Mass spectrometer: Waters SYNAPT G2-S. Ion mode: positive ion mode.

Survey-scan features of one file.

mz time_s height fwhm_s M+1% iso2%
261.182 487 1.7e2 36 - -
385.177 491 6.2e2 39 - -
138.974 491 2.8e2 31 - -
279.192 491 2.5e2 36 - -
115.965 494 2.5e3 112 - -
112.967 494 3.3e2 48 - -
142.984 494 2.8e2 52 - -
621.274 494 2.3e2 44 - -
141.984 499 2.5e3 117 - -
140.995 499 6.4e2 52 - -
147.117 499 5.8e2 15 - -
114.980 499 2.8e2 51 - -
148.111 499 2.6e2 51 - -
289.128 499 2.0e2 36 - -
195.087 499 1.9e2 28 - -
100.957 502 3.0e3 133 - -
271.189 502 9.7e2 21 - -
200.202 502 9.6e2 31 - -
215.890 502 3.4e2 99 - -
130.065 502 2.2e2 28 - -
402.359 507 8.0e2 13 24 -
102.955 507 6.0e2 49 - -
329.206 507 4.3e2 28 - -
286.310 507 4.1e2 20 - -
133.975 507 3.9e2 100 - -
125.966 507 3.5e2 16 - -
143.982 507 3.3e2 28 - -
429.242 507 2.7e2 49 - -
138.972 507 2.5e2 16 - -
104.955 507 1.7e2 36 - -
326.377 510 2.4e3 15 - -
124.965 510 1.7e3 116 - -
187.128 510 4.7e2 40 - -
293.209 515 7.1e2 25 - -
263.198 515 6.7e2 20 - -
143.960 515 6.2e2 88 - -
165.991 515 6.2e2 91 - -
174.090 515 4.7e2 89 - -
135.971 515 1.9e2 24 - -
282.279 519 1.4e3 20 - -
110.072 519 2.7e2 28 - -
395.240 522 1.9e3 12 - -
126.960 522 8.2e2 91 - -
100.511 522 6.7e2 92 - -
105.034 522 6.1e2 15 - -
379.244 522 4.8e2 15 - -
116.973 522 3.8e2 116 - -
101.958 522 2.2e2 91 - -
315.184 522 2.1e2 28 - -
317.209 527 2.4e3 25 - -
149.024 527 2.3e3 25 - -
313.234 527 1.7e3 16 - -
269.209 527 6.8e2 36 - -
279.193 527 3.9e2 21 - -
277.214 530 1.4e3 23 - -
683.405 530 1.4e3 16 - -
144.080 530 1.8e2 28 - -
603.342 535 3.4e3 25 - -
581.334 535 1.4e3 36 - -
623.374 535 6.2e2 20 - -
361.240 535 2.5e2 53 - -
561.397 538 1.4e3 15 - -
156.043 538 7.6e2 65 - -
226.159 543 3.1e3 15 - -
263.238 543 2.9e2 33 - -
114.038 543 2.5e2 25 - -
302.077 543 2.1e2 15 - -
283.224 547 2.9e3 20 - -
327.250 547 2.6e3 12 - -
331.223 547 2.4e3 20 - -
313.214 547 2.2e3 24 - -
291.230 547 1.2e3 28 - -
366.240 550 2.3e3 12 - -
550.431 550 1.8e3 15 - -
363.251 550 1.4e3 15 - -
619.439 550 1.4e3 20 - -
265.253 550 6.7e2 20 - -
359.106 550 5.4e2 28 - -
120.081 550 2.8e2 15 - -
311.126 555 2.7e3 17 - -
309.203 555 1.9e3 17 - -
327.100 555 1.3e3 20 - -
315.231 555 6.0e2 15 - -
663.459 555 6.0e2 32 - -
228.232 559 2.5e3 17 - -
343.132 559 1.4e3 28 - -
487.360 559 1.2e3 28 - -
399.213 559 8.0e2 17 - -
220.112 559 6.6e2 53 - -
415.188 559 4.9e2 17 - -
307.224 559 4.0e2 28 - -
180.904 559 2.4e2 50 - -
374.302 563 2.8e3 17 - -
579.350 563 1.8e3 13 - -
305.244 563 1.1e3 28 - -
145.105 563 7.5e2 65 - -
623.378 563 5.1e2 37 - -
577.243 563 4.3e2 48 - -
423.274 563 3.7e2 17 - -
395.064 563 3.5e2 109 - -
207.124 563 3.1e2 81 - -
362.765 563 2.6e2 37 - -
187.126 567 1.0e3 153 - -
429.244 567 8.0e2 20 - -
622.470 567 6.9e2 28 - -
243.119 567 6.0e2 20 - -
187.095 567 5.7e2 201 - -
398.240 567 5.0e2 109 - -
399.307 572 2.2e3 25 - -
373.233 572 2.1e3 12 - -
114.067 572 2.0e3 104 - -
445.169 572 1.6e3 20 - -
351.250 572 1.0e3 24 - -
185.115 572 9.8e2 176 - -
691.494 572 9.0e2 15 - -
501.375 572 8.6e2 17 - -
735.523 572 8.0e2 20 - -
152.022 572 7.9e2 50 - -
236.168 572 7.9e2 81 - -
319.261 572 7.1e2 32 - -
405.180 572 4.6e2 28 - -
258.822 572 3.8e2 70 - -
104.071 572 3.8e2 76 - -
347.132 572 2.9e2 25 - -
377.177 572 2.9e2 44 - -
138.055 572 2.8e2 45 - -
164.931 572 2.6e2 45 - -
443.334 575 2.1e3 28 19 -
371.256 575 2.0e3 17 - -
331.206 575 5.9e2 32 - -
125.071 575 5.6e2 116 - -
664.515 575 5.2e2 20 - -
232.811 575 5.1e2 69 - -
239.089 575 4.9e2 137 - -
329.230 575 3.7e2 48 - -
305.155 575 3.5e2 17 - -
665.298 575 3.4e2 52 - -
621.269 575 2.8e2 65 - -
121.040 575 2.7e2 101 - -
182.080 575 2.6e2 28 - -
587.245 575 2.5e2 81 - -
353.208 579 3.3e3 15 - -
200.863 579 1.6e3 61 - -
136.049 579 6.7e2 91 - -
137.072 579 5.9e2 76 - -
160.097 579 4.9e2 121 - -
216.128 579 4.3e2 124 - -
401.142 579 3.9e2 76 - -
242.848 579 3.8e2 33 - -
299.108 579 3.6e2 45 - -
336.837 579 3.5e2 73 - -
157.084 579 3.1e2 169 - -
707.133 579 2.9e2 15 - -
114.092 579 2.8e2 53 - -
359.204 579 2.8e2 48 - -
282.279 583 1.8e3 16 - -
376.318 583 1.7e3 37 - -
148.087 583 1.1e3 112 - -
793.564 583 1.0e3 12 - -
147.092 583 4.1e2 35 - -
429.260 583 4.0e2 24 - -
285.131 583 3.8e2 53 - -
149.108 583 3.7e2 37 - -
593.219 583 3.5e2 99 - -
176.082 583 2.8e2 28 - -
706.131 583 2.8e2 36 - -
132.079 583 2.4e2 40 - -
166.084 587 2.7e3 80 - -
184.889 587 1.9e3 56 - -
361.146 587 1.5e3 257 - -
270.278 587 1.5e3 16 - -
427.302 587 1.2e3 23 - -
224.030 587 8.9e2 104 - -
383.277 587 7.2e2 25 - -
247.167 587 5.4e2 80 - -
284.824 587 4.8e2 41 - -
365.104 587 4.4e2 65 - -
141.067 587 4.0e2 91 - -
167.091 587 3.8e2 36 - -
316.764 587 2.9e2 32 - -
185.889 587 2.9e2 36 - -
653.287 587 2.7e2 40 - -
261.110 592 1.2e3 133 - -
199.181 592 9.9e2 232 - -
207.111 592 7.7e2 88 - -
368.775 592 4.6e2 56 - -
236.998 592 3.6e2 40 - -
227.126 592 3.6e2 45 - -
110.061 592 2.6e2 28 - -
181.097 592 2.0e2 28 - -
273.094 595 2.2e3 247 - -
171.149 595 1.6e3 255 - -
123.093 595 1.1e3 28 - -
216.837 595 1.1e3 76 - -
257.136 595 1.0e3 247 - -
268.850 595 6.4e2 76 - -
252.876 595 4.6e2 84 - -
357.227 595 3.3e2 32 - -
124.076 595 3.1e2 23 - -
488.784 595 2.5e2 20 - -
